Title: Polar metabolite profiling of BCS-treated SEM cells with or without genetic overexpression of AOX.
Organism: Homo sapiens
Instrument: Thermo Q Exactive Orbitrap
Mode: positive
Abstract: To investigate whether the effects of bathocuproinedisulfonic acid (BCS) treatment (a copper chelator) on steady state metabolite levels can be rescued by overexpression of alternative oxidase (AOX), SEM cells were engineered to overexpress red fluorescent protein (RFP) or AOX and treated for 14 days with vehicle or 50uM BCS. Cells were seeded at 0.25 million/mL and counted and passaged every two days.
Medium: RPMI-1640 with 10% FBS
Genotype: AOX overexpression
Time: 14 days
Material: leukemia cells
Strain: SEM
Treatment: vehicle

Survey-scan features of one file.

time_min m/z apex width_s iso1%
2.77 228.047 5.8e4 14 -
2.77 203.062 5.7e4 119 -
2.77 110.060 5.3e4 47 -
2.77 157.097 5.2e4 36 -
2.77 155.117 5.0e4 17 -
2.77 197.153 3.5e4 12 -
2.80 366.073 3.5e5 29 18
2.80 170.044 3.4e5 12 -
2.80 89.059 3.1e5 18 -
2.80 125.071 1.6e5 96 -
2.80 188.055 1.5e5 15 -
2.80 313.102 1.1e5 18 -
2.80 290.268 7.7e4 106 -
2.80 189.196 7.5e4 93 -
2.80 184.037 7.5e4 35 -
2.80 179.081 6.6e4 26 -
2.80 116.016 5.6e4 21 -
2.80 172.169 5.4e4 24 -
2.80 448.230 5.2e4 103 -
2.80 297.241 4.8e4 23 -
2.80 75.055 4.7e4 50 -
2.80 204.122 4.6e4 11 -
2.80 170.081 4.5e4 15 -
2.80 95.060 4.5e4 11 -
2.80 285.205 4.4e4 12 -
2.82 332.329 3.2e5 27 -
2.82 234.076 2.9e5 62 -
2.82 124.063 2.9e5 14 -
2.82 437.045 1.2e5 23 -
2.82 165.048 1.2e5 14 -
2.82 284.933 1.2e5 42 -
2.82 648.457 6.9e4 95 -
2.82 365.204 5.0e4 89 -
2.82 201.123 4.1e4 14 -
2.82 199.048 3.6e4 12 -
2.85 568.988 1.9e5 20 28
2.85 461.205 5.3e4 8 -
2.85 445.175 3.8e4 12 -
2.87 130.086 3.4e5 21 -
2.87 100.075 3.2e5 53 -
2.87 514.929 6.7e4 35 -
2.90 268.960 4.9e5 45 -
2.90 432.037 1.7e5 17 -
2.90 131.081 1.1e5 14 -
2.90 229.154 8.4e4 77 -
2.90 433.028 6.4e4 20 -
2.90 144.102 5.9e4 56 -
2.90 206.066 5.9e4 17 -
2.90 72.080 5.1e4 71 -
2.90 759.212 4.9e4 12 -
2.90 300.142 4.8e4 17 -
2.90 256.154 4.7e4 9 -
2.90 277.199 4.5e4 20 -
2.90 243.133 4.0e4 11 -
2.90 207.137 3.9e4 9 -
2.90 251.199 3.5e4 14 -
2.92 298.095 3.9e5 15 -
2.92 86.060 1.2e5 97 -
2.92 299.086 1.1e5 14 -
2.92 213.087 7.8e4 18 -
2.92 175.089 5.3e4 66 -
2.92 136.100 5.0e4 9 -
2.92 257.076 4.5e4 11 -
2.92 448.991 4.5e4 9 -
2.92 241.203 4.5e4 18 -
2.92 284.196 4.2e4 20 -
2.92 291.252 3.9e4 17 -
2.95 296.097 3.3e5 15 -
2.95 537.019 6.9e4 42 -
2.95 96.044 6.6e4 30 -
2.95 212.149 4.3e4 32 -
2.95 368.261 4.0e4 14 -
2.97 265.070 1.7e5 12 -
2.97 197.044 1.6e5 21 -
2.97 269.963 4.5e4 18 -
2.97 213.112 4.5e4 20 -
2.97 343.293 4.4e4 12 -
2.97 183.137 4.0e4 15 -
3.00 201.087 4.8e5 8 -
3.00 208.154 3.3e5 15 -
3.00 202.180 2.8e5 23 -
3.00 157.169 2.1e5 57 -
3.00 118.050 1.4e5 12 -
3.00 128.051 1.4e5 9 -
3.00 283.174 6.5e4 51 -
3.00 199.107 6.1e4 27 -
3.00 174.076 5.8e4 20 -
3.00 115.123 5.6e4 50 -
3.00 281.139 5.6e4 77 -
3.00 89.071 5.3e4 11 -
3.00 159.149 5.3e4 62 -
3.00 328.108 5.2e4 97 -
3.00 347.079 5.2e4 17 -
3.00 431.381 5.0e4 38 -
3.00 177.112 4.3e4 20 -
3.00 143.118 3.8e4 11 -
3.00 71.085 3.7e4 12 -
3.00 218.138 3.6e4 14 -
3.02 256.092 4.7e5 17 12
3.02 137.071 1.4e5 14 -
